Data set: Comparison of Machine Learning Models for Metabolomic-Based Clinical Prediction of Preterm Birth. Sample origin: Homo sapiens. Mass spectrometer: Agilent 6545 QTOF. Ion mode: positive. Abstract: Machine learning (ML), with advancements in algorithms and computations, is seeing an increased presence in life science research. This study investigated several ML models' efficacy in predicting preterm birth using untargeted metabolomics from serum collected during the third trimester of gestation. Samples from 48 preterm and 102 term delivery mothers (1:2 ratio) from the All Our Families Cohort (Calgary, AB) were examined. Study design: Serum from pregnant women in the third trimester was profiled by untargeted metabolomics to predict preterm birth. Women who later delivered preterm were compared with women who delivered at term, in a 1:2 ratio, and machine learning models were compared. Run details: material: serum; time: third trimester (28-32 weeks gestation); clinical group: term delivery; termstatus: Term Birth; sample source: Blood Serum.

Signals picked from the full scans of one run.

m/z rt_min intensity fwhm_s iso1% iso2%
199.080 5.50 1.1e3 3 - -
249.145 5.50 6.7e2 4 - -
295.114 5.50 6.3e2 10 - -
251.088 5.50 5.8e2 6 - -
208.085 5.51 4.2e3 3 23 -
171.101 5.51 3.3e3 4 10 -
253.104 5.51 2.6e3 5 16 -
139.006 5.51 2.1e3 4 - -
125.095 5.51 1.7e3 12 - -
421.179 5.51 1.6e3 3 21 -
235.094 5.51 1.6e3 4 21 -
309.165 5.51 1.4e3 7 17 -
291.179 5.51 1.0e3 3 - -
283.049 5.51 9.1e2 4 - -
259.119 5.51 9.0e2 2 39 -
403.169 5.51 8.9e2 3 - -
282.166 5.51 7.1e2 4 - -
95.086 5.51 7.0e2 4 - -
415.162 5.51 2.9e3 3 17 -
180.033 5.51 1.4e3 4 - -
335.143 5.51 1.0e3 3 - -
284.056 5.51 1.0e3 4 - -
603.266 5.51 5.8e2 2 - -
268.084 5.52 1.6e3 4 - -
491.245 5.52 9.2e2 3 - -
135.048 5.52 7.6e2 4 - -
215.127 5.54 3.4e3 4 13 -
567.333 5.54 2.0e3 7 26 -
277.102 5.54 1.9e3 4 - -
230.098 5.54 9.3e2 3 - -
233.138 5.54 2.0e3 3 - -
406.248 5.54 1.4e3 9 - -
136.046 5.54 6.0e2 5 - -
156.559 5.55 1.7e3 3 17 -
235.153 5.57 8.1e2 6 - -
216.195 5.57 7.8e2 3 - -
375.197 5.57 1.1e3 9 40 -
101.059 5.57 8.5e2 7 - -
202.017 5.58 1.5e3 3 - -
197.115 5.58 1.1e3 6 - -
208.034 5.58 9.4e2 4 - -
305.098 5.58 7.3e2 10 - -
160.991 5.59 2.5e3 3 - -
206.115 5.59 7.6e2 4 - -
267.120 5.59 2.8e3 12 - -
280.153 5.60 5.9e2 5 - -
231.170 5.60 8.8e2 3 - -
331.151 5.61 1.4e3 3 24 -
205.083 5.62 3.8e3 4 - -
155.107 5.62 9.8e2 7 - -
535.270 5.62 7.2e2 3 - -
271.114 5.62 2.6e3 5 13 -
285.166 5.62 2.0e3 3 15 -
208.130 5.62 1.8e3 9 - -
237.146 5.62 1.7e3 5 - -
345.187 5.63 2.5e3 10 - -
275.080 5.63 1.8e3 3 - -
135.554 5.63 1.7e3 4 - -
450.274 5.63 1.5e3 9 - -
238.141 5.63 1.3e3 4 - -
611.359 5.63 1.1e3 7 28 -
319.150 5.63 1.1e3 4 - -
172.027 5.63 5.9e2 4 - -
173.117 5.64 4.3e3 4 8 -
217.081 5.64 2.7e3 4 - -
131.001 5.64 2.0e3 3 - -
213.110 5.64 1.6e3 5 - -
210.102 5.64 1.2e3 2 - -
126.549 5.64 1.2e3 5 - -
99.080 5.64 8.0e2 3 - -
211.063 5.64 6.4e2 7 - -
419.224 5.64 1.3e3 8 - -
292.069 5.64 9.2e2 3 - -
109.101 5.65 1.8e3 5 - -
127.112 5.65 7.2e2 5 - -
307.150 5.65 1.6e3 6 18 -
303.119 5.65 9.6e2 4 - -
441.202 5.65 5.9e2 4 - -
167.118 5.66 1.7e3 5 - -
291.118 5.66 1.3e3 6 - -
186.221 5.66 1.3e3 4 - -
191.031 5.66 9.3e2 4 - -
250.141 5.66 6.4e2 8 - -
253.104 5.67 2.2e3 4 16 -
273.120 5.67 1.1e3 3 - -
234.111 5.67 3.1e3 3 - -
177.088 5.68 1.2e3 7 - -
300.157 5.68 8.7e2 3 - -
188.107 5.68 7.9e2 3 - -
150.055 5.69 3.9e3 3 - -
122.096 5.69 1.1e3 4 - -
235.130 5.69 1.1e3 4 - -
311.145 5.69 3.2e3 5 16 -
198.148 5.69 2.2e3 4 15 -
168.065 5.69 2.1e3 4 - -
243.156 5.69 6.0e2 8 - -
205.132 5.70 7.7e2 5 - -
275.123 5.71 6.0e2 5 - -
475.206 5.71 1.7e3 3 28 -
655.385 5.71 5.8e2 6 - -
224.184 5.72 6.0e2 3 - -
267.156 5.72 1.3e3 7 - -
199.094 5.72 6.3e2 8 - -
207.158 5.73 2.5e3 3 - -
325.159 5.73 9.4e2 7 - -
494.300 5.74 1.3e3 8 - -
192.065 5.74 6.8e2 4 - -
280.164 5.74 9.8e2 4 - -
139.112 5.74 8.6e2 5 - -
463.249 5.75 1.3e3 9 - -
299.143 5.76 1.0e3 16 - -
224.126 5.76 7.6e2 4 - -
227.125 5.77 8.1e2 9 - -
245.174 5.77 7.6e2 3 - -
355.125 5.77 2.9e3 3 20 -
241.140 5.77 1.3e3 12 - -
301.118 5.77 1.0e3 4 - -
361.201 5.77 7.1e2 5 - -
183.078 5.78 4.1e3 3 9 -
98.984 5.78 1.5e3 3 - -
310.200 5.78 1.5e3 5 - -
309.226 5.78 7.7e2 6 - -
164.107 5.78 6.4e2 3 - -
397.145 5.79 1.4e3 6 19 -
246.094 5.79 1.0e3 3 - -
537.323 5.80 4.8e3 7 22 -
301.161 5.80 1.5e3 11 - -
343.135 5.80 7.2e2 3 - -
238.141 5.81 2.7e3 3 - -
309.129 5.81 1.5e3 4 - -
164.070 5.81 1.1e3 4 - -
169.086 5.81 9.9e2 21 - -
257.098 5.81 6.9e2 20 - -
327.176 5.82 1.2e3 5 - -
311.109 5.82 6.3e2 7 - -
228.120 5.82 4.8e3 3 - -
200.128 5.82 2.2e3 3 - -
359.007 5.82 8.8e2 4 - -
300.216 5.82 8.2e2 3 - -
274.140 5.82 7.0e2 4 - -
207.098 5.83 4.7e3 9 - -
269.098 5.83 2.2e3 5 - -
161.064 5.83 1.4e3 4 - -
225.109 5.84 1.8e3 4 - -
287.146 5.84 1.7e3 10 - -
206.115 5.84 9.6e2 4 - -
205.083 5.85 4.6e3 4 12 -
99.080 5.85 3.4e3 4 9 -
172.028 5.85 2.9e3 4 - -
291.119 5.85 1.9e3 5 - -
188.000 5.85 1.6e3 4 - -
434.158 5.85 1.5e3 3 30 -
247.086 5.85 1.4e3 3 - -
218.087 5.85 1.1e3 3 - -
212.098 5.85 8.2e2 3 - -
292.070 5.85 3.6e3 5 9 -
237.109 5.85 3.1e3 5 16 -
251.088 5.85 2.9e3 12 13 -
482.189 5.85 2.8e3 3 16 -
281.098 5.85 2.1e3 4 - -
235.092 5.85 1.9e3 5 - -
191.127 5.85 1.6e3 3 - -
71.085 5.85 1.4e3 5 - -
203.104 5.85 9.5e2 7 - -
405.204 5.85 9.3e2 2 - -
202.113 5.85 8.7e2 3 - -
155.038 5.85 8.3e2 4 - -
343.066 5.85 7.8e2 4 - -
297.168 5.85 7.8e2 4 - -
156.068 5.86 1.1e3 4 - -
273.109 5.86 9.2e2 4 - -
295.114 5.86 9.0e2 5 - -
136.039 5.86 8.3e2 3 - -
229.077 5.86 7.8e2 4 - -
112.990 5.86 7.6e2 5 - -
273.070 5.86 7.1e2 5 - -
377.046 5.86 6.8e2 5 - -
168.066 5.86 5.9e2 3 - -
313.125 5.86 5.9e2 9 - -
239.088 5.86 4.8e3 10 11 -
203.066 5.86 1.8e3 3 15 -
136.056 5.86 1.4e3 4 - -
290.044 5.86 7.9e2 5 - -
194.088 5.87 8.2e2 3 - -
301.104 5.87 9.5e2 3 - -
351.134 5.87 9.4e2 3 - -
375.234 5.88 4.0e3 7 17 -
507.276 5.88 9.6e2 9 - -
367.134 5.88 7.9e2 4 - -
241.104 5.88 4.9e3 4 9 -
581.349 5.88 3.1e3 7 26 -
283.151 5.89 2.4e3 4 21 -
265.103 5.89 1.1e3 4 - -
211.094 5.90 2.1e3 6 - -
329.192 5.90 1.6e3 6 18 -
129.091 5.90 1.0e3 3 - -
179.598 5.90 9.8e2 3 - -
105.051 5.91 2.0e3 3 - -
259.151 5.91 1.4e3 4 - -
84.538 5.91 8.1e2 4 - -
